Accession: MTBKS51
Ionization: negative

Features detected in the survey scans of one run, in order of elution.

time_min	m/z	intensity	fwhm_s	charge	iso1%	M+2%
0.56	173.871	1.2e1	3	-	-	-
0.56	229.025	4.1e0	5	-	-	-
0.56	104.924	3.0e0	4	-	-	-
0.57	307.853	4.1e0	4	-	-	-
0.57	190.877	4.1e0	7	-	-	-
0.58	270.875	4.1e0	5	-	-	-
0.59	116.928	1.7e1	5	-	-	-
0.59	233.902	4.1e0	4	-	-	-
0.60	207.915	5.1e0	4	-	-	-
0.60	178.842	4.1e0	3	-	-	-
0.61	180.969	6.1e0	5	-	-	-
0.61	160.897	5.1e0	5	-	-	-
0.61	172.866	3.0e0	3	-	-	-
0.62	178.976	1.5e1	6	-	-	-
0.63	103.919	1.1e1	5	-	-	-
0.63	101.946	6.1e0	4	-	-	-
0.63	173.868	1.2e1	5	-	-	-
0.63	207.924	3.0e0	6	-	-	-
0.65	116.931	1.7e1	4	-	-	-
0.65	210.951	7.1e0	6	-	-	-
0.65	229.017	6.1e0	4	-	-	-
0.65	112.984	4.5e0	3	-	-	-
0.65	182.956	2.0e0	5	-	-	-
0.66	162.977	1.8e1	3	-	-	-
0.66	118.993	8.1e0	4	-	-	-
0.67	102.947	2.6e1	6	-	-	-
0.67	262.866	8.1e0	5	-	-	-
0.69	187.920	1.2e1	2	-	-	-
0.71	472.916	2.0e1	3	-	-	-
0.72	656.839	2.3e1	2	-	-	-
0.73	877.792	2.4e1	3	-	-	-
0.74	102.986	2.7e1	5	-	-	-
0.76	206.970	3.2e1	3	-	-	-
0.86	319.082	1.7e1	3	-	-	-
0.87	124.982	3.5e1	3	-	-	-
0.87	153.997	3.2e1	3	-	-	-
0.89	604.994	1.6e1	3	-	-	-
0.91	644.020	3.0e1	2	-	-	-
0.94	834.079	3.5e1	4	-	-	-
0.95	166.971	3.4e1	2	-	-	-
0.95	589.964	3.2e1	3	-	-	-
0.96	798.031	3.3e1	4	-	-	-
0.96	1052.018	2.8e1	5	-	-	-
0.98	360.718	3.4e1	9	-	-	-
0.98	713.902	2.5e1	6	-	-	-
1.00	173.008	2.4e1	4	-	-	-
1.01	748.875	3.4e1	5	-	-	-
1.01	504.738	3.0e1	3	-	-	-
1.01	705.961	1.3e1	3	-	-	-
1.01	422.727	1.9e1	4	-	-	-
1.02	346.819	2.3e1	4	-	-	-
1.04	168.891	1.8e1	8	-	-	-
1.04	234.879	1.8e1	3	-	-	-
1.04	149.039	8.1e0	7	-	-	-
1.05	492.995	2.8e1	3	-	-	-
1.06	851.824	1.6e1	4	-	-	-
1.07	247.843	3.3e1	7	-	-	-
1.07	173.005	2.5e1	7	-	-	-
1.07	168.886	1.8e1	5	-	-	-
1.07	322.844	1.4e1	6	-	-	-
1.07	101.023	9.3e0	4	-	-	-
1.07	760.800	6.1e0	3	-	-	-
1.08	323.888	2.5e1	4	-	-	-
1.08	129.020	1.3e1	3	-	-	-
1.08	577.945	1.1e1	3	-	-	-
1.09	189.002	1.4e1	8	-	-	-
1.09	117.014	9.5e0	3	-	-	-
1.09	116.931	9.1e0	6	-	-	-
1.10	911.039	6.1e0	7	-	-	-
1.12	152.898	2.4e1	8	-	-	-
1.12	183.012	2.0e1	8	-	-	-
1.12	134.019	9.1e0	3	-	-	-
1.12	620.019	1.7e1	4	-	-	-
1.12	195.916	9.1e0	4	-	-	-
1.13	112.986	1.8e1	7	-	-	-
1.13	224.880	1.5e1	3	-	-	-
1.14	116.927	1.6e1	15	-	-	-
1.15	230.845	1.1e1	2	-	-	-
1.15	381.987	7.1e0	4	-	-	-
1.16	571.960	3.5e1	5	-	-	-
1.16	567.044	1.0e1	8	-	-	-
1.17	644.156	6.1e0	4	-	-	-
1.18	554.925	1.0e1	5	-	-	-
1.18	651.114	1.7e1	7	-	-	-
1.18	261.068	1.3e1	4	-	-	-
1.19	372.039	2.2e1	9	-	-	-
1.19	232.882	1.6e1	4	-	-	-
1.20	620.010	1.7e1	3	-	-	-
1.20	160.004	1.5e1	6	-	-	-
1.20	111.009	1.3e1	4	-	-	-
1.21	288.063	2.5e1	5	-	-	-
1.22	417.936	1.7e1	4	-	-	-
1.23	457.965	2.6e1	5	-	-	-
1.23	566.038	2.5e1	4	-	-	-
1.23	345.034	2.3e1	3	-	-	-
1.25	390.040	6.1e0	4	-	-	-
1.27	644.153	1.3e1	4	-	-	-
1.29	160.891	5.1e0	5	-	-	-
1.30	296.918	5.0e0	6	-	-	-
1.31	557.937	3.0e1	4	-	-	-
